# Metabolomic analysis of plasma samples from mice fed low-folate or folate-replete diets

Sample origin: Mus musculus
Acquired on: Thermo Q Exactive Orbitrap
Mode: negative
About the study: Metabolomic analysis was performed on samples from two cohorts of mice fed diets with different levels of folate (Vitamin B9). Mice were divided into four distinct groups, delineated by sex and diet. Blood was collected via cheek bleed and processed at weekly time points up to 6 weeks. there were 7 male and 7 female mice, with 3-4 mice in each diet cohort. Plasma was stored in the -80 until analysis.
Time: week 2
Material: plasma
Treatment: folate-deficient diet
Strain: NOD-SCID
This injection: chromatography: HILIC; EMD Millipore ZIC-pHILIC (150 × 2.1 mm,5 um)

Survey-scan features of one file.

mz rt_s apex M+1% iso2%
169.062 402 4.3e4 - -
340.105 404 2.2e5 - -
249.008 404 1.5e5 - -
163.053 404 1.1e5 - -
180.053 404 7.8e4 - -
376.935 405 1.0e5 - -
301.141 405 9.1e4 - -
163.067 405 8.7e4 - -
187.025 405 8.2e4 - -
869.580 405 4.9e4 - -
756.561 405 3.9e4 - -
199.073 405 3.6e4 - -
124.986 406 1.7e5 - -
225.796 406 1.2e5 - -
116.036 406 9.6e4 - -
367.152 406 9.6e4 - -
299.990 406 8.2e4 - -
277.074 406 8.1e4 - -
203.054 406 6.2e4 - -
141.067 406 5.7e4 - -
249.079 406 4.3e4 - -
159.078 406 4.1e4 - -
239.093 406 4.0e4 - -
300.987 407 3.2e5 14 -
308.078 407 2.3e5 21 -
378.964 407 6.8e4 - -
124.998 407 6.4e4 - -
217.053 407 5.9e4 - -
285.046 407 5.7e4 - -
346.083 407 5.7e4 - -
241.010 407 5.6e4 - -
186.018 407 5.5e4 - -
466.309 407 5.1e4 - -
317.019 407 4.3e4 - -
298.957 408 9.8e4 - -
201.036 408 8.7e4 - -
202.969 408 7.5e4 - -
229.034 408 5.8e4 - -
353.127 408 5.4e4 - -
311.043 408 4.6e4 - -
97.030 408 3.9e4 - -
177.093 408 3.7e4 - -
173.057 409 4.8e5 7 7
367.038 409 4.2e5 16 7
113.025 409 4.2e5 - -
303.121 409 3.3e5 19 -
335.116 409 3.1e5 16 -
163.055 409 2.1e5 - -
163.056 409 2.0e5 15 -
143.035 409 1.3e5 - -
145.051 409 1.2e5 - -
334.120 409 1.1e5 - -
223.083 409 9.3e4 - -
297.048 409 9.2e4 - -
374.150 409 8.8e4 - -
344.017 409 8.0e4 - -
431.105 409 7.7e4 - -
349.113 409 6.6e4 - -
163.117 409 6.4e4 - -
264.088 409 5.1e4 - -
134.028 409 5.1e4 - -
499.185 409 5.0e4 - -
163.052 409 4.9e4 - -
413.094 409 4.6e4 - -
159.030 409 4.6e4 - -
185.869 409 3.5e4 - -
345.013 411 3.0e5 15 -
387.078 411 2.6e5 - -
199.038 411 2.4e5 - -
290.094 411 2.3e5 - -
125.991 411 2.1e5 - -
196.073 411 2.1e5 - -
246.067 411 1.9e5 - -
79.957 411 1.9e5 - -
222.013 411 1.8e5 - -
130.051 411 1.7e5 - -
131.035 411 1.7e5 - -
122.976 411 1.6e5 - -
163.069 411 1.4e5 - -
301.006 411 1.2e5 - -
71.014 411 9.3e4 - -
160.992 411 8.6e4 - -
289.018 411 8.0e4 - -
294.102 411 7.2e4 - -
184.062 411 6.4e4 - -
455.159 411 6.3e4 - -
386.082 411 6.3e4 - -
318.001 411 5.9e4 - -
207.069 411 5.8e4 - -
203.042 411 5.3e4 - -
163.008 411 5.2e4 - -
144.111 411 4.8e4 - -
465.056 411 4.7e4 - -
404.124 411 4.7e4 - -
236.932 411 4.3e4 - -
159.018 411 3.9e4 - -
189.058 411 3.8e4 - -
241.218 411 3.7e4 - -
202.120 411 3.7e4 - -
698.490 411 3.6e4 - -
307.085 411 3.6e4 - -
146.083 412 4.3e5 - -
105.936 412 2.7e5 - -
267.035 412 1.9e5 - -
318.997 412 1.8e5 - -
83.014 412 8.7e4 - -
158.083 412 7.0e4 - -
365.137 412 6.9e4 - -
222.099 412 6.1e4 - -
201.018 412 5.5e4 - -
266.039 412 4.9e4 - -
167.054 412 4.6e4 - -
445.016 412 4.2e4 - -
304.035 412 3.6e4 - -
135.971 412 3.6e4 - -
93.046 413 3.2e5 - -
278.125 413 2.1e5 14 -
167.035 413 1.7e5 - -
107.934 413 1.6e5 - -
199.098 413 1.3e5 - -
203.068 413 7.5e4 - -
116.929 413 7.2e4 - -
336.080 413 5.3e4 - -
287.151 413 5.2e4 - -
127.040 413 5.0e4 - -
370.068 413 4.4e4 - -
404.980 413 4.3e4 - -
317.069 413 4.2e4 - -
225.969 413 4.1e4 - -
187.098 413 4.0e4 - -
896.603 413 3.9e4 - -
764.570 413 3.9e4 - -
103.999 415 8.0e4 - -
366.996 415 4.9e4 - -
256.094 415 4.9e4 - -
179.002 415 4.5e4 - -
92.022 415 3.6e4 - -
219.019 415 3.6e4 - -
369.061 416 2.7e5 - -
163.071 416 7.3e4 - -
234.935 416 6.9e4 - -
174.017 416 6.0e4 - -
189.038 416 5.3e4 - -
244.060 416 4.3e4 - -
216.100 418 3.1e5 - -
173.093 418 1.0e5 - -
257.115 418 7.3e4 - -
183.042 418 5.8e4 - -
569.167 418 4.6e4 - -
292.768 418 4.6e4 - -
231.088 418 3.6e4 - -
205.833 419 2.9e5 - -
265.045 419 2.0e5 - -
198.866 419 6.5e4 - -
185.023 419 3.8e4 - -
297.244 419 3.6e4 - -
203.835 420 2.8e5 - -
161.010 420 1.5e5 - -
221.067 420 1.1e5 - -
156.945 420 6.1e4 - -
320.049 420 5.5e4 - -
305.038 420 4.2e4 - -
230.104 421 2.3e5 15 -
155.947 421 8.9e4 - -
168.042 422 3.8e4 - -
376.072 424 1.1e5 28 -
174.955 425 1.3e5 - -
220.937 425 4.6e4 - -
128.072 426 1.5e5 - -
207.831 426 1.3e5 - -
869.269 426 1.0e5 - -
215.068 426 7.3e4 - -
359.078 426 4.3e4 - -
138.860 426 3.7e4 - -
143.047 427 1.9e5 - -
173.958 427 1.8e5 - -
221.801 427 1.6e5 - -
116.067 427 7.8e4 - -
75.009 428 3.1e5 - -
223.799 428 2.2e5 - -
233.078 428 2.0e5 - -
869.126 428 1.9e5 - -
189.077 428 7.6e4 - -
241.120 428 7.0e4 - -
315.097 428 4.7e4 - -
869.554 428 4.6e4 - -
292.087 428 4.2e4 - -
116.067 429 1.1e5 - -
281.113 429 8.9e4 - -
157.026 429 7.5e4 - -
759.984 429 5.5e4 - -
311.115 429 4.8e4 - -
419.012 429 3.8e4 - -
140.978 429 3.5e4 - -
255.133 431 1.1e5 - -
116.068 431 1.0e5 - -
194.069 431 6.8e4 - -
113.036 431 6.6e4 - -
194.940 431 5.8e4 - -
384.179 431 5.0e4 - -
296.074 431 4.7e4 - -
192.034 431 4.3e4 - -
269.104 431 4.1e4 - -
868.840 432 2.8e5 - -
290.038 432 1.1e5 - -
197.082 432 9.9e4 - -
168.078 432 8.8e4 - -
117.069 432 7.8e4 - -
254.104 432 6.2e4 - -
342.136 432 5.0e4 - -
188.940 432 4.9e4 - -
269.055 432 4.3e4 - -
286.913 432 3.7e4 - -
217.109 433 4.8e5 - -
171.067 433 3.7e5 9 -
248.925 433 1.4e5 - -
171.042 433 6.3e4 - -
162.961 433 6.2e4 - -
254.016 433 5.0e4 - -
190.073 433 4.7e4 - -
262.029 433 3.6e4 - -
634.182 433 3.5e4 - -
632.176 434 2.8e5 - -
868.411 434 1.7e5 - -
127.077 434 1.6e5 - -
152.024 434 9.0e4 - -
121.082 434 8.1e4 - -
215.057 434 7.6e4 - -
344.147 434 6.7e4 - -
179.021 434 6.3e4 - -
153.093 434 5.7e4 - -
242.104 434 5.2e4 - -
152.987 434 5.2e4 - -
228.088 434 5.1e4 - -
366.981 434 4.9e4 - -
241.958 434 4.6e4 - -
371.976 434 4.3e4 - -
226.109 434 4.1e4 - -
244.120 434 3.7e4 - -
274.130 434 3.7e4 - -
108.020 434 3.6e4 - -
293.998 434 3.5e4 - -
250.073 435 4.5e5 14 -
868.551 435 2.7e5 - -
868.983 435 2.5e5 - -
206.047 435 1.3e5 - -
364.982 435 1.1e5 - -
239.959 435 7.5e4 - -
228.125 435 6.4e4 - -
868.267 435 5.7e4 - -
116.078 435 5.5e4 - -
134.973 435 4.7e4 - -
235.122 435 4.5e4 - -
228.932 435 3.9e4 - -
868.697 437 3.1e5 - -
372.972 437 1.2e5 - -
294.994 437 1.2e5 - -
250.923 437 8.5e4 - -
280.904 437 6.2e4 - -
243.088 437 5.4e4 - -
390.982 437 4.2e4 - -
327.160 437 4.1e4 - -
312.012 437 4.0e4 - -
633.179 438 1.3e5 - -
869.414 438 6.8e4 - -
122.968 438 6.4e4 - -
218.112 438 5.3e4 - -
377.143 438 5.0e4 - -
181.037 440 1.3e5 - -
165.077 440 1.3e5 - -
304.067 440 1.1e5 - -
216.088 440 4.5e4 - -
204.914 440 4.4e4 - -
185.094 440 3.6e4 - -
298.914 441 7.3e4 - -
358.881 441 5.4e4 - -
320.897 441 4.1e4 - -
319.068 442 6.4e4 - -
364.085 444 4.5e4 - -
326.962 445 2.2e5 - -
366.081 445 1.1e5 - -
404.939 445 1.1e5 - -
174.978 445 5.9e4 - -
729.202 445 5.1e4 - -
187.098 446 2.4e5 - -
345.024 446 9.2e4 - -
850.906 446 7.2e4 - -
376.137 446 6.4e4 - -
851.073 446 6.3e4 - -
300.040 447 2.3e5 - -
227.104 447 7.5e4 - -
257.116 447 5.1e4 - -
759.983 447 3.9e4 - -
925.230 447 3.9e4 - -
175.073 448 2.3e5 - -
298.094 448 1.8e5 16 -
288.022 448 1.8e5 - -
132.067 448 1.7e5 - -
215.104 448 6.7e4 - -
325.145 448 5.1e4 - -
156.067 448 4.9e4 - -
710.155 448 4.4e4 - -
260.013 448 3.6e4 - -
186.115 448 3.5e4 - -
292.892 450 1.4e5 - -
251.102 450 1.4e5 - -
376.119 450 4.0e4 - -
310.903 451 8.8e4 - -
119.067 451 6.1e4 - -
300.073 451 3.9e4 - -
116.960 451 3.9e4 - -
285.135 451 3.8e4 - -
94.982 452 6.7e4 - -
227.093 452 5.8e4 - -
411.091 452 3.9e4 - -
98.398 452 3.5e4 - -
966.244 453 1.7e5 - -
328.156 453 3.8e4 - -
317.113 453 3.7e4 - -
402.135 454 2.3e5 19 -
308.082 455 9.5e4 - -
249.008 455 9.1e4 - -
187.109 457 4.7e5 9 -
125.900 457 3.1e5 - -
376.072 457 2.7e5 26 -
151.062 457 2.0e5 - -
215.141 457 5.6e4 - -
308.014 457 5.4e4 - -
851.240 457 4.4e4 - -
869.920 458 2.1e5 - -
242.042 458 1.8e5 - -
333.013 458 9.1e4 - -
361.152 458 5.7e4 - -
310.097 458 3.9e4 - -
281.151 458 3.6e4 - -
967.134 459 1.0e5 - -
180.076 459 9.0e4 - -
369.111 459 5.8e4 - -
413.137 459 5.1e4 - -
805.268 459 4.6e4 - -
229.120 459 4.6e4 - -
384.001 459 3.8e4 - -
966.801 460 2.6e5 - -
869.819 460 2.2e5 - -
966.912 460 2.2e5 - -
869.619 460 1.3e5 111 -
218.023 460 1.2e5 - -
349.151 460 1.1e5 - -
414.000 460 7.3e4 - -
269.000 460 7.0e4 - -
427.087 460 6.6e4 - -
201.077 460 6.2e4 - -
858.529 460 5.4e4 - -
233.925 460 4.6e4 - -
937.634 460 4.3e4 61 -
274.112 460 4.0e4 - -
306.077 460 3.9e4 - -
366.057 460 3.8e4 - -
364.060 461 4.8e5 - -
399.098 461 2.7e5 22 -
405.105 461 2.2e5 26 -
869.720 461 1.7e5 - -
594.212 461 1.2e5 27 66
586.181 461 1.1e5 - -
159.030 461 7.6e4 - -
361.142 461 7.2e4 - -
172.071 461 6.6e4 - -
271.094 461 6.5e4 - -
401.158 461 6.4e4 - -
729.345 461 5.5e4 - -
236.025 461 4.5e4 - -
274.130 461 4.3e4 - -
966.467 463 3.7e5 - -
269.115 463 3.6e5 12 -
189.091 463 3.5e5 - -
163.041 463 3.3e5 - -
870.020 463 2.5e5 - -
217.120 463 2.4e5 - -
795.242 463 1.8e5 56 -
119.050 463 1.6e5 - -
409.125 463 1.2e5 - -
403.178 463 1.1e5 - -
967.245 463 8.1e4 - -
861.557 463 7.1e4 - -
302.137 463 6.8e4 - -
341.162 463 5.7e4 - -
392.148 463 5.5e4 - -
790.653 463 5.4e4 - -
573.108 463 4.2e4 - -
270.998 463 4.2e4 - -
336.022 463 4.0e4 - -
371.169 463 3.9e4 - -
117.056 463 3.8e4 - -
372.095 463 3.6e4 - -
461.978 463 3.5e4 - -
168.078 464 2.6e5 - -
401.183 464 1.8e5 - -
181.064 464 9.9e4 - -
421.080 464 8.0e4 - -
362.019 464 7.6e4 - -
